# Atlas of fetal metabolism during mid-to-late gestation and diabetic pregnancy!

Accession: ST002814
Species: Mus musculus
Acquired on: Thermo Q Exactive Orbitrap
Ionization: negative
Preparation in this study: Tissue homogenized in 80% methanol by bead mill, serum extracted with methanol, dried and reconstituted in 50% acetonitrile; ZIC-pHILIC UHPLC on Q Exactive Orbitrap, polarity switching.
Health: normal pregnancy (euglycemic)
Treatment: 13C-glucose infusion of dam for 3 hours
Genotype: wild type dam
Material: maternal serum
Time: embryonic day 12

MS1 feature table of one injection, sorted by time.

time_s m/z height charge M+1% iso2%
693 94.991 9.1e4 - - -
693 140.964 7.9e4 1 14 16
693 180.957 4.6e4 - - -
693 182.996 2.8e4 - - -
693 134.971 2.5e4 - - -
693 158.974 1.5e4 - - -
693 182.926 1.5e4 - - -
693 174.916 1.4e4 - - -
693 120.011 1.4e4 - - -
693 242.913 9.5e3 - - -
696 156.942 1.1e5 - - -
696 188.938 8.1e4 - - -
696 158.942 6.5e4 - - -
696 136.961 3.6e4 - - -
696 176.941 3.6e4 - - -
696 136.948 3.5e4 - - -
696 152.925 3.4e4 - - -
696 254.918 2.9e4 - - -
696 233.029 2.8e4 - - -
696 175.086 2.5e4 - - -
696 184.985 2.4e4 - - -
696 286.012 1.9e4 - - -
696 94.969 1.7e4 - - -
696 290.028 1.6e4 - - -
696 268.070 1.6e4 - - -
696 258.891 1.4e4 - - -
696 132.983 1.3e4 - - -
696 244.905 1.3e4 - - -
696 294.903 1.2e4 - - -
696 264.907 1.2e4 - - -
696 238.888 1.2e4 - - -
696 150.936 1.1e4 - - -
696 168.947 1.1e4 - - -
696 300.902 1.0e4 - - -
696 408.889 9.8e3 - - -
696 214.933 9.0e3 - - -
696 184.936 9.0e3 - - -
696 312.901 8.6e3 - - -
696 206.936 8.5e3 - - -
696 252.923 8.4e3 - - -
696 190.917 8.2e3 - - -
696 167.943 8.2e3 - - -
700 222.914 5.1e4 - - -
700 204.912 3.9e4 - - -
700 228.931 3.5e4 - - -
700 192.918 2.9e4 - - -
700 206.948 2.8e4 - - -
700 312.010 1.3e4 - - -
700 172.916 1.1e4 - - -
700 240.889 1.1e4 - - -
700 214.938 1.0e4 - - -
700 152.970 1.0e4 - - -
700 234.931 9.8e3 - - -
700 94.976 9.2e3 - - -
700 354.877 8.2e3 - - -
700 145.013 8.2e3 - - -
700 280.872 8.0e3 - - -
703 224.914 3.5e4 - - -
703 246.929 2.4e4 - - -
703 314.885 2.2e4 - - -
703 272.018 1.3e4 - - -
703 251.935 1.1e4 - - -
703 165.942 8.8e3 - - -
703 358.878 8.3e3 - - -
703 156.938 8.1e3 - - -
707 182.930 3.8e4 - - -
707 394.076 1.8e4 - - -
707 178.902 1.5e4 - - -
707 260.928 1.2e4 - - -
707 94.955 1.1e4 - - -
710 182.927 2.8e4 - - -
710 182.945 2.4e4 - - -
710 323.145 9.5e3 - - -
713 182.979 2.6e4 - - -
713 351.008 1.8e4 - - -
713 153.065 1.6e4 - - -
713 357.026 1.4e4 - - -
713 327.030 1.2e4 - - -
713 264.951 1.1e4 - - -
713 321.013 1.0e4 - - -
717 285.037 5.4e4 - - -
717 287.038 4.1e4 - - -
717 309.052 2.6e4 - - -
717 265.044 2.2e4 - - -
717 94.969 1.6e4 - - -
717 145.089 1.5e4 - - -
717 305.036 1.1e4 - - -
717 94.982 9.7e3 - - -
717 381.075 8.0e3 - - -
720 203.087 1.4e5 1 10 14
720 182.896 8.6e4 - - -
720 182.955 7.9e4 - - -
720 184.967 4.9e4 - - -
720 243.080 4.7e4 - - -
720 117.927 4.5e4 - - -
720 145.090 3.0e4 - - -
720 184.951 2.4e4 - - -
720 281.021 1.7e4 - - -
720 433.130 1.2e4 - - -
720 307.028 1.2e4 - - -
720 118.925 1.1e4 - - -
720 195.050 9.9e3 - - -
723 313.185 3.3e5 1 12 -
723 265.056 2.5e5 1 6 -
723 319.062 2.0e5 1 9 7
723 229.079 1.5e5 1 7 -
723 183.028 9.4e4 - - -
723 182.955 8.5e4 - - -
723 347.160 7.2e4 1 13 -
723 353.177 6.4e4 - - -
723 145.115 5.5e4 - - -
723 433.143 5.2e4 - - -
723 371.175 4.9e4 1 22 -
723 291.054 4.8e4 - - -
723 223.087 4.5e4 - - -
723 419.148 3.7e4 - - -
723 291.203 3.5e4 - - -
723 243.074 3.4e4 - - -
723 411.149 3.2e4 - - -
723 145.103 3.1e4 - - -
723 397.166 2.7e4 - - -
723 427.126 2.7e4 - - -
723 281.030 2.3e4 - - -
723 340.183 2.2e4 - - -
723 325.160 2.1e4 - - -
723 453.123 1.9e4 - - -
723 515.246 1.9e4 - - -
723 359.093 1.9e4 - - -
723 199.068 1.8e4 - - -
723 343.033 1.8e4 - - -
723 385.014 1.7e4 - - -
723 581.217 1.6e4 - - -
723 114.935 1.6e4 - - -
723 457.018 1.5e4 - - -
723 423.035 1.5e4 - - -
723 170.100 1.4e4 - - -
723 165.063 1.4e4 - - -
723 479.276 1.4e4 - - -
723 145.073 1.3e4 - - -
723 455.125 1.3e4 - - -
723 143.081 1.3e4 - - -
723 475.254 1.2e4 - - -
723 181.058 1.2e4 - - -
723 367.040 1.1e4 - - -
723 476.143 1.1e4 - - -
723 445.018 1.1e4 - - -
723 435.122 1.1e4 - - -
723 377.161 9.8e3 - - -
723 360.096 9.3e3 - - -
723 303.012 8.6e3 - - -
723 191.027 8.5e3 - - -
723 192.910 8.5e3 - - -
723 397.039 8.4e3 - - -
727 219.065 1.3e5 1 7 -
727 331.182 1.3e5 1 20 16
727 251.061 8.1e4 - - -
727 269.072 5.2e4 - - -
727 241.085 5.1e4 - - -
727 413.130 4.5e4 - - -
727 202.942 4.4e4 - - -
727 351.182 3.7e4 - - -
727 345.058 3.6e4 - - -
727 146.094 3.5e4 - - -
727 334.140 3.4e4 - - -
727 185.026 3.0e4 - - -
727 356.185 3.0e4 - - -
727 459.277 2.8e4 - - -
727 267.036 2.6e4 - - -
727 245.053 2.6e4 - - -
727 278.919 2.4e4 - - -
727 269.060 2.2e4 - - -
727 115.919 1.9e4 - - -
727 329.158 1.9e4 - - -
727 204.937 1.9e4 - - -
727 327.048 1.7e4 - - -
727 437.146 1.7e4 - - -
727 499.269 1.6e4 - - -
727 349.030 1.5e4 - - -
727 245.022 1.4e4 - - -
727 201.063 1.3e4 - - -
727 252.080 1.1e4 - - -
727 188.092 9.9e3 - - -
727 411.167 8.4e3 - - -
727 169.133 8.2e3 - - -
730 182.934 9.2e4 - - -
730 145.077 4.2e4 - - -
730 427.007 2.6e4 - - -
730 212.088 2.5e4 - - -
730 301.064 1.8e4 - - -
730 447.006 1.6e4 - - -
730 417.153 1.5e4 - - -
730 389.022 1.2e4 - - -
730 374.133 1.0e4 - - -
730 260.909 1.0e4 - - -
730 260.128 9.9e3 - - -
730 138.909 9.7e3 - - -
730 344.062 9.5e3 - - -
730 263.080 9.4e3 - - -
730 221.117 9.0e3 - - -
730 387.151 8.2e3 - - -
